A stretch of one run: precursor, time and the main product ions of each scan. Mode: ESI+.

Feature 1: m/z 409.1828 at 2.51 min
x = [349.182,350.187,407.188,409.187];
y = [11,1,100,9];

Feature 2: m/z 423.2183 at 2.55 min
x = [132.081,198.114,220.121,256.130,270.124,277.098,288.091,345.148,363.159,391.196,403.136,411.699,421.168,423.221];
y = [6,6,6,7,12,7,6,10,16,14,9,6,100,60];

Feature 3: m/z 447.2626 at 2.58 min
x = [87.042,89.057,103.036,133.084,177.109,191.090,235.117,315.098,411.223,412.224,415.259,429.233,430.243,447.261];
y = [22,45,62,44,21,34,15,19,50,19,23,100,26,22];

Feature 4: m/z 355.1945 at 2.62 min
x = [86.095,89.057,125.871,133.085,134.088,161.080,177.111,178.119,184.035,221.136,239.144,327.202,328.205,355.199];
y = [15,75,8,100,16,12,35,8,7,10,9,54,10,18];

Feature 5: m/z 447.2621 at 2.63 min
x = [87.041,89.057,103.037,133.084,147.062,175.095,177.110,191.091,221.139,235.114,393.210,429.233,430.235,447.263];
y = [9,31,39,34,11,8,18,9,7,8,9,100,25,8];

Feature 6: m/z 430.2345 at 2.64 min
x = [87.042,89.057,103.036,131.067,133.084,175.093,177.110,191.089,221.134,235.117,327.194,371.227,415.252,416.257];
y = [5,40,9,4,46,3,21,3,6,3,4,5,100,10];

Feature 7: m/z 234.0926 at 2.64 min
x = [109.006,126.042,130.080,139.051,153.086,161.064,163.027,175.122,183.076,196.002,203.074,207.054,225.092,234.091];
y = [7,17,7,10,8,21,14,9,19,12,8,11,8,100];

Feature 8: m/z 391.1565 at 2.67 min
x = [120.079,133.083,136.059,170.027,211.061,225.069,227.094,229.164,261.126,312.990,319.137,326.144,389.205,391.162];
y = [7,6,6,6,6,6,7,6,6,6,19,6,12,100];

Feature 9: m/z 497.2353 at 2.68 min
x = [305.156,371.198,451.211,495.241,497.235];
y = [1,1,3,100,54];

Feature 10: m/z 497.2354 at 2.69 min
x = [319.133,393.204,407.203,495.241,497.236];
y = [1,1,1,100,55];

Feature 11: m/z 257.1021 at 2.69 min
x = [116.957,138.032,139.030,139.049,147.035,160.043,161.064,179.002,182.058,204.065,205.017,207.021,249.040,257.101];
y = [19,52,15,13,34,18,21,19,44,18,33,17,17,100];

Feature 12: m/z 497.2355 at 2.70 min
x = [437.236,438.237,495.135,495.240,497.237];
y = [8,2,1,100,22];

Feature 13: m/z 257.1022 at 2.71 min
x = [84.079,138.033,142.958,146.037,160.041,161.063,178.998,182.059,183.079,205.010,227.106,249.040,251.086,257.104];
y = [26,31,31,26,33,55,22,55,25,29,22,41,27,100];

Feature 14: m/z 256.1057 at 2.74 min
x = [118.061,125.032,138.032,139.051,148.052,155.047,161.065,168.059,174.072,183.079,205.087,207.051,247.079,256.102];
y = [10,12,16,13,13,20,42,24,44,21,22,14,14,100];

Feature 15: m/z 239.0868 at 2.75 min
x = [89.059,93.027,115.050,122.024,124.092,129.086,145.003,157.133,191.178,220.894,230.100,239.086];
y = [6,8,6,7,8,8,6,8,7,6,9,100];

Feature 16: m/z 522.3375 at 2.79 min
x = [87.042,89.058,133.084,134.087,177.110,221.136,265.162,309.188,459.279,503.306,504.309,505.312,520.332,522.337];
y = [3,46,48,3,21,7,4,3,3,100,21,5,92,5];

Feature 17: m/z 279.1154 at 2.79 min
x = [86.094,120.078,146.035,147.037,159.050,160.044,168.087,182.058,204.074,205.017,207.057,249.051,257.099,279.117];
y = [52,49,36,100,33,56,25,67,35,34,22,27,36,96];

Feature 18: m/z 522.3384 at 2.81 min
x = [87.042,89.057,133.084,134.087,177.110,221.137,265.163,309.188,459.278,503.305,504.309,505.310,520.332,522.339];
y = [4,49,51,3,23,8,4,3,3,100,22,6,94,5];

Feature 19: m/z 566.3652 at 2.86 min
x = [87.042,89.058,133.084,134.087,177.110,221.138,265.165,309.188,503.306,547.332,548.336,549.338,564.359,566.365];
y = [2,25,28,2,13,4,3,2,2,62,16,4,100,6];

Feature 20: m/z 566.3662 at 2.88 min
x = [87.042,89.058,131.068,133.084,134.088,177.110,221.138,265.163,309.190,547.333,548.336,549.340,564.359,566.365];
y = [3,39,2,39,3,15,4,3,2,63,15,4,100,5];

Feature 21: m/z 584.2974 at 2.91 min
x = [275.108,525.288,526.293,584.298];
y = [3,45,14,100];

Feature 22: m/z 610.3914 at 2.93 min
x = [87.042,89.058,131.069,133.084,134.088,175.095,177.110,221.137,265.162,591.359,592.361,593.366,608.384,610.391];
y = [4,29,2,31,2,1,12,4,2,45,13,3,100,6];

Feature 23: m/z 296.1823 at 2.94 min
x = [80.052,87.042,89.057,90.060,102.066,124.078,131.069,133.085,134.089,146.091,155.097,168.109,177.110,199.123];
y = [25,6,100,5,32,24,6,81,13,13,17,9,33,10];

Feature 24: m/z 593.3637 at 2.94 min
x = [87.041,89.057,131.069,133.084,134.087,175.094,177.110,221.136,265.163,309.190,353.217,547.332,591.359,593.366];
y = [5,65,6,72,4,5,47,15,8,6,6,5,100,7];

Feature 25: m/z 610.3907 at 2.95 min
x = [87.042,89.057,90.061,131.067,133.084,134.088,177.110,221.136,265.163,591.359,592.361,593.365,608.386,610.391];
y = [3,29,2,2,32,2,13,4,2,45,12,2,100,6];

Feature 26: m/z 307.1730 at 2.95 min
x = [85.024,89.057,90.060,133.084,144.074,149.045,155.049,166.090,177.112,188.102,219.075,221.139,222.140,261.124];
y = [17,100,24,71,25,13,14,24,30,14,23,22,16,14];

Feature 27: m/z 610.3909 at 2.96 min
x = [87.041,89.057,131.067,133.084,134.087,175.094,177.110,221.137,265.164,591.358,592.361,593.366,608.386,610.391];
y = [3,27,2,29,2,2,11,3,2,46,12,2,100,6];

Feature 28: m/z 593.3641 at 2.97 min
x = [87.042,89.057,131.068,133.084,134.087,175.096,177.110,221.136,265.164,309.188,353.217,547.331,591.358,593.364];
y = [7,65,5,81,6,4,39,16,11,6,5,5,100,6];

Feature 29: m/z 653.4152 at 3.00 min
x = [87.042,89.058,131.068,133.084,134.086,175.093,177.110,178.113,221.135,265.162,635.384,636.388,637.389,653.414];
y = [6,60,5,67,4,4,31,3,6,4,95,33,8,100];

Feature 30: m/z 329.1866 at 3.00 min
x = [89.058,90.061,131.069,133.083,134.089,144.076,155.098,166.088,167.094,175.092,177.111,188.104,210.114,221.141];
y = [100,7,6,43,5,34,5,24,6,6,16,10,9,7];

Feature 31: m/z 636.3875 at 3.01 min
x = [87.042,89.057,131.069,133.084,134.086,175.093,177.110,221.136,265.160,309.190,353.215,397.245,591.359,636.387];
y = [9,94,8,100,5,5,52,21,12,9,7,6,6,39];

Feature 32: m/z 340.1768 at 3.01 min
x = [89.058,90.060,133.083,137.058,177.111,188.098,199.093,272.093,316.155,329.683,337.172,337.676,338.166,340.177];
y = [3,2,3,1,1,1,1,1,1,1,1,2,6,100];

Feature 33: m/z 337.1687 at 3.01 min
x = [89.057,133.084,166.088,189.043,196.086,207.052,233.067,251.078,277.096,315.154,315.657,321.118,329.185,337.168];
y = [14,9,6,4,4,8,8,6,4,8,5,3,3,100];

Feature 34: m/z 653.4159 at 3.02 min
x = [87.041,89.057,131.069,133.084,134.088,175.094,177.110,221.135,265.162,353.215,635.385,636.388,637.390,653.416];
y = [6,58,3,65,4,3,25,7,4,3,92,29,7,100];

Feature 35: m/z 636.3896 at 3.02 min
x = [87.041,89.058,131.068,133.084,175.094,177.110,178.113,221.136,265.161,309.190,353.215,397.245,591.362,636.388];
y = [13,80,5,100,6,47,6,16,11,9,8,6,6,50];

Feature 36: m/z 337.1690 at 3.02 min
x = [89.058,133.083,144.076,166.089,177.111,188.105,207.054,210.114,233.069,251.076,277.093,315.156,329.188,337.169];
y = [16,12,4,4,5,5,7,4,5,5,5,10,6,100];

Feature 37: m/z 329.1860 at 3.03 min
x = [80.052,89.057,107.069,133.084,144.076,146.092,155.099,166.087,177.111,188.102,210.115,221.136,265.162,283.177];
y = [6,100,8,52,38,10,8,33,26,23,7,19,6,7];

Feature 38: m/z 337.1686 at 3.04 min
x = [89.057,133.083,144.076,164.068,166.090,177.109,188.101,207.052,210.117,251.078,277.090,315.157,329.182,337.169];
y = [20,10,7,4,14,5,5,6,7,9,6,11,4,100];

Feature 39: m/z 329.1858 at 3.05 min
x = [86.096,87.041,89.057,133.084,144.076,150.092,166.090,167.015,177.108,188.099,210.103,219.018,265.158,329.181];
y = [18,10,100,82,24,11,68,10,34,22,9,10,11,10];

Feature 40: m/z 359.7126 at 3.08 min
x = [89.057,133.083,144.075,166.088,177.112,188.101,207.053,210.114,233.066,251.078,277.093,337.168,351.197,352.207];
y = [100,62,40,42,31,38,15,16,9,12,17,21,21,9];

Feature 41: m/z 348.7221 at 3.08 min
x = [80.052,87.042,89.057,102.066,124.078,133.084,146.093,155.098,166.088,177.110,199.124,221.137,243.147,340.207];
y = [12,8,100,12,11,72,7,22,7,46,16,10,7,13];

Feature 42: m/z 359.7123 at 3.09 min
x = [89.057,133.083,144.075,166.089,177.110,188.101,210.114,218.099,221.137,232.127,233.067,254.141,337.168,351.198];
y = [100,53,53,44,32,46,27,15,11,14,11,15,11,40];

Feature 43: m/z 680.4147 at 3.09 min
x = [87.043,89.057,131.068,133.084,175.093,177.110,219.119,221.136,265.164,309.191,371.219,485.297,635.382,680.412];
y = [15,100,9,98,9,61,7,17,18,8,6,10,8,58];

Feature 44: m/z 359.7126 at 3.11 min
x = [89.057,133.084,144.076,166.087,173.076,177.109,188.101,210.116,232.126,254.139,277.096,321.119,337.171,351.201];
y = [100,90,56,58,16,42,27,18,20,16,19,17,17,30];

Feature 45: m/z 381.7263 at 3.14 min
x = [80.054,89.058,133.083,144.076,166.088,177.111,188.102,210.115,221.135,232.128,359.183,362.224,373.216,373.719];
y = [8,100,49,39,43,27,41,26,16,22,10,11,46,15];

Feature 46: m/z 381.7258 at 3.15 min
x = [89.057,133.084,144.074,166.088,177.110,188.101,210.115,221.136,232.127,359.184,362.225,362.725,373.213,373.715];
y = [100,65,26,45,40,36,11,14,12,12,11,9,47,9];

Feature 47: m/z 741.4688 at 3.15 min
x = [87.041,89.058,90.060,117.088,133.084,134.089,177.111,178.114,221.138,265.161,723.439,724.441,725.440,741.468];
y = [17,96,5,5,95,5,44,5,7,4,55,25,6,100];

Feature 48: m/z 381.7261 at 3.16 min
x = [87.041,89.058,124.077,133.083,144.076,166.087,177.110,188.101,210.113,221.137,232.126,277.093,373.212,373.710];
y = [11,100,14,92,24,31,33,40,17,13,19,13,45,13];

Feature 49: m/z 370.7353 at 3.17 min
x = [80.051,87.041,89.058,102.066,124.081,133.084,144.076,155.097,177.111,188.100,199.126,221.138,243.150,362.221];
y = [11,13,85,20,22,100,8,41,52,9,16,24,19,14];

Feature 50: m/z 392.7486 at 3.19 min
x = [80.052,89.057,102.066,124.078,133.084,144.078,155.098,177.110,188.103,199.125,221.137,243.150,384.239,391.194];
y = [9,100,17,12,75,11,23,65,13,16,25,12,26,18];

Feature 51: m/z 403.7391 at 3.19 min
x = [89.057,133.083,144.075,166.088,177.110,188.103,210.116,221.136,232.128,254.139,265.163,384.237,395.226,395.726];
y = [100,67,18,38,41,30,26,18,11,12,12,19,51,11];

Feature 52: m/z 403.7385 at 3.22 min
x = [89.058,133.084,144.073,155.098,166.089,177.111,188.101,199.122,210.116,221.135,232.132,254.141,384.237,395.229];
y = [89,100,25,13,35,41,20,16,35,15,12,17,11,19];

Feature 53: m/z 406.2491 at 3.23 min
x = [80.053,87.041,89.058,102.066,133.084,146.089,155.097,166.089,177.111,188.100,199.123,221.134,395.230,403.709];
y = [8,11,93,19,100,10,43,13,61,9,17,12,15,8];

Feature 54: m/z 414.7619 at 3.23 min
x = [87.041,89.057,102.067,133.084,144.075,155.097,166.089,177.110,199.124,221.134,265.161,283.173,406.753,413.205];
y = [9,100,9,87,16,13,9,39,28,22,11,8,10,42];

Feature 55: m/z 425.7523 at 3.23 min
x = [89.057,133.084,144.075,166.086,177.110,188.102,210.114,221.136,232.130,254.141,406.249,406.747,417.241,417.745];
y = [100,100,32,32,48,46,29,16,18,32,14,16,75,16];

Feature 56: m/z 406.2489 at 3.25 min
x = [80.052,87.041,89.057,102.066,107.068,111.070,124.079,133.084,134.086,146.092,155.097,177.109,199.125,221.137];
y = [12,9,75,12,7,6,14,100,4,15,32,52,19,15];

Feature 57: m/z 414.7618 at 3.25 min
x = [80.053,87.042,89.057,102.067,133.083,155.097,166.089,177.110,188.098,199.124,221.136,243.151,406.249,413.205];
y = [5,12,100,11,64,14,10,43,5,15,17,10,10,14];

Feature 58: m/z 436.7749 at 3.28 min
x = [89.057,124.079,133.083,144.077,155.099,166.088,175.096,177.110,188.104,199.123,221.137,265.166,428.262,435.219];
y = [47,7,32,13,13,12,8,20,15,8,14,7,10,100];

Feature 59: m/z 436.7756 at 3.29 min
x = [80.053,87.041,89.058,133.085,134.089,144.076,155.098,177.110,188.102,199.127,221.137,243.148,428.263,435.221];
y = [10,8,100,75,9,10,18,56,12,17,27,9,8,32];

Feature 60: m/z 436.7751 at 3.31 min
x = [87.042,89.057,102.065,103.036,133.084,134.087,155.097,166.088,177.110,188.102,199.122,221.137,232.133,435.219];
y = [19,100,9,11,83,9,11,14,42,10,14,15,10,15];

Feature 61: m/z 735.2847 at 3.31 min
x = [203.044,393.199,459.193,485.174,495.197,503.202,511.228,555.218,556.225,625.102,631.196,691.303,718.280,735.285];
y = [4,5,5,4,6,6,18,27,5,4,4,7,5,100];

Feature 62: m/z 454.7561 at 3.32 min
x = [89.058,103.038,131.068,133.085,144.072,188.103,210.123,215.105,217.107,261.136,427.207,443.766,446.244,446.744];
y = [100,18,23,64,24,35,21,26,28,22,21,31,47,18];

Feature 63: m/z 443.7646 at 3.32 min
x = [87.042,88.043,89.057,103.037,124.080,133.085,134.087,177.111,191.088,199.130,228.133,235.119,243.152,272.157];
y = [40,15,100,30,22,66,17,60,14,16,24,20,14,27];

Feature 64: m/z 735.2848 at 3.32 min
x = [133.080,197.118,203.051,309.187,393.118,433.197,495.202,555.215,556.217,691.284,731.396,732.394,733.372,735.289];
y = [9,10,11,8,8,13,10,22,9,12,10,13,12,100];

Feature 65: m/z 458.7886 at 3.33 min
x = [87.041,89.057,90.061,102.065,131.067,133.083,144.075,155.096,177.110,188.101,210.114,221.136,243.152,457.233];
y = [13,82,10,13,11,100,11,12,58,20,14,35,11,66];

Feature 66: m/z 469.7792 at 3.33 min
x = [80.052,89.057,133.083,166.087,177.112,188.099,210.115,221.138,232.130,254.143,450.285,458.784,459.293,461.268];
y = [13,80,100,46,40,35,30,18,12,21,11,19,12,42];

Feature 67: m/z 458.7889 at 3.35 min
x = [87.041,89.057,133.084,144.075,166.088,177.111,188.100,199.124,210.116,221.137,243.149,265.163,450.275,457.232];
y = [13,87,100,15,19,59,22,15,14,35,16,10,14,38];

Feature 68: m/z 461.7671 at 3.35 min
x = [87.042,89.057,133.083,144.076,166.088,177.110,188.103,199.123,210.112,221.136,232.127,254.142,450.273,459.288];
y = [20,95,100,20,34,63,31,10,22,23,12,12,11,10];

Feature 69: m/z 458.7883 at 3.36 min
x = [87.042,89.057,103.035,133.084,155.097,166.087,177.109,188.102,199.125,221.139,243.149,265.166,450.267,457.237];
y = [12,78,13,100,20,17,50,13,17,28,13,14,12,25];

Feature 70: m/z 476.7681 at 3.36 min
x = [87.041,89.057,103.037,120.080,133.083,153.127,173.079,177.109,191.090,232.130,347.710,466.283,468.248,468.751];
y = [18,46,40,14,100,23,15,28,20,24,16,17,24,17];

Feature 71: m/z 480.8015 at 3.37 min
x = [89.057,133.084,155.097,166.090,177.110,188.101,199.122,210.112,221.136,232.127,243.152,265.164,472.283,479.246];
y = [67,100,11,14,48,17,22,8,14,12,13,7,9,74];

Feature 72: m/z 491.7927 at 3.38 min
x = [89.057,133.084,166.089,177.111,188.103,210.114,221.140,232.128,254.143,276.157,472.289,480.803,483.276,483.787];
y = [100,72,26,39,37,33,17,29,11,11,15,17,28,32];

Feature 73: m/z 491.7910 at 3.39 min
x = [89.057,133.084,166.090,177.111,188.100,221.134,232.129,243.155,254.142,276.151,472.293,480.801,483.278,483.776];
y = [87,100,25,53,25,42,23,15,15,24,18,36,53,44];

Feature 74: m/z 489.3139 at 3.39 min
x = [89.057,133.085,166.087,177.110,188.099,210.116,221.136,254.141,298.169,480.797,481.301,483.275,487.262,487.760];
y = [100,57,19,41,19,17,13,20,19,14,11,19,18,16];

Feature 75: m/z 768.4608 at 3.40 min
x = [89.062,133.084,151.094,186.130,205.112,279.130,510.172,518.288,549.619,711.374,728.396,751.423,766.330,768.467];
y = [46,46,15,22,20,17,21,17,23,16,16,33,20,100];

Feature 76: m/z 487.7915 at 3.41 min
x = [89.057,103.039,131.070,133.084,134.088,177.112,199.125,221.134,243.154,265.166,287.177,472.289,486.238,487.796];
y = [67,27,17,100,14,40,9,11,14,13,13,14,29,10];

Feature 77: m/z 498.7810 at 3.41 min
x = [89.057,103.036,131.067,133.082,166.088,177.107,195.092,199.127,210.117,261.129,479.284,490.269,490.771,497.203];
y = [59,26,28,100,35,38,42,22,39,20,23,57,34,33];

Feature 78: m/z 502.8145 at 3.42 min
x = [89.057,133.084,144.075,155.097,166.088,177.111,188.101,199.123,210.114,221.135,243.150,265.164,500.212,501.262];
y = [94,91,24,13,26,83,20,21,14,27,16,22,12,100];

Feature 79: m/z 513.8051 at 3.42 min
x = [87.043,89.057,133.084,144.076,177.108,199.123,210.117,221.139,254.141,276.153,502.817,503.327,505.295,505.797];
y = [16,67,100,21,33,17,23,30,15,14,27,17,91,21];

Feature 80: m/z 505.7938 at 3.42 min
x = [89.058,131.068,133.083,144.077,155.098,166.087,177.109,188.103,210.115,221.138,232.128,254.140,265.163,502.777];
y = [100,10,69,24,12,27,46,21,18,35,9,10,10,10];

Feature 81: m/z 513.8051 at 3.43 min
x = [89.057,133.084,166.088,177.110,188.102,210.115,221.136,232.126,254.140,502.819,503.312,505.292,505.798,513.805];
y = [74,100,27,61,37,19,19,26,18,28,26,59,26,43];

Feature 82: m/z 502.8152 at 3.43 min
x = [87.042,89.057,102.067,133.084,144.075,155.096,166.088,177.109,188.102,199.126,221.138,243.148,265.159,501.257];
y = [10,100,20,97,14,13,8,43,10,17,28,15,9,24];

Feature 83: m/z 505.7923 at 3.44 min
x = [87.042,89.057,90.060,102.067,131.068,133.084,166.086,177.111,188.102,199.123,221.137,232.130,254.141,505.787];
y = [12,100,14,18,16,100,19,62,29,14,26,19,12,14];

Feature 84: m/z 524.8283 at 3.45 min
x = [87.040,89.058,133.084,134.085,144.076,177.109,188.102,199.121,221.140,243.152,265.165,516.316,523.274,524.828];
y = [9,48,46,9,10,28,19,9,18,10,12,10,100,13];

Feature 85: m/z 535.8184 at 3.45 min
x = [89.057,133.083,166.087,177.111,188.100,210.116,232.127,276.155,524.829,525.326,527.309,527.808,528.306,535.824];
y = [55,100,17,67,31,26,18,30,19,22,74,25,16,55];

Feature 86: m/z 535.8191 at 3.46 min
x = [89.057,133.083,166.089,177.111,188.102,210.116,221.136,232.129,516.310,524.832,525.331,527.304,527.809,535.817];
y = [77,100,28,62,36,34,22,20,21,49,53,85,50,85];

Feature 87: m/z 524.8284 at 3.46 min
x = [89.057,133.084,134.088,155.100,166.090,177.110,188.099,199.126,210.114,221.135,265.162,516.316,516.825,523.273];
y = [87,100,9,10,14,81,14,14,14,18,13,13,10,83];

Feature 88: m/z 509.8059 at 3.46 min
x = [89.056,103.038,129.055,133.085,151.069,155.096,163.093,177.105,228.131,261.136,267.791,272.150,501.798,508.258];
y = [96,29,18,100,18,20,15,31,14,14,14,17,16,27];

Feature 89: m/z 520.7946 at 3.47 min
x = [89.057,133.083,134.089,177.108,188.101,199.134,221.136,222.140,477.171,503.315,510.303,512.293,512.794,518.284];
y = [100,61,16,47,22,18,69,22,16,19,21,44,16,22];

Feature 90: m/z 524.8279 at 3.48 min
x = [87.042,89.057,102.066,124.081,133.084,144.076,177.111,188.102,199.128,210.115,221.135,243.151,254.143,523.270];
y = [20,99,13,12,100,11,50,17,21,15,20,16,10,44];

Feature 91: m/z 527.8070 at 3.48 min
x = [89.057,131.070,133.083,144.078,166.087,175.094,177.110,210.113,221.138,243.156,254.145,276.153,525.336,527.800];
y = [79,14,100,11,26,17,60,22,29,9,10,11,11,14];

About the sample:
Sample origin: Homo sapiens
Acquired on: maXis impact HD
Preparation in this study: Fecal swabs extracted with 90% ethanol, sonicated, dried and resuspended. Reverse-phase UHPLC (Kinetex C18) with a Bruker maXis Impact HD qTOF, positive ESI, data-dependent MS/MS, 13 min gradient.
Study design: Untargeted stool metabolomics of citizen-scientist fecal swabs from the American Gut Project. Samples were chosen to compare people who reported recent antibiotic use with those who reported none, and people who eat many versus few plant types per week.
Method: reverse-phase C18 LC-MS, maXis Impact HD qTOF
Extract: 90% ethanol-water
Material: stool (fecal swab)
Title: American Gut Phase 1 - Metabolomics
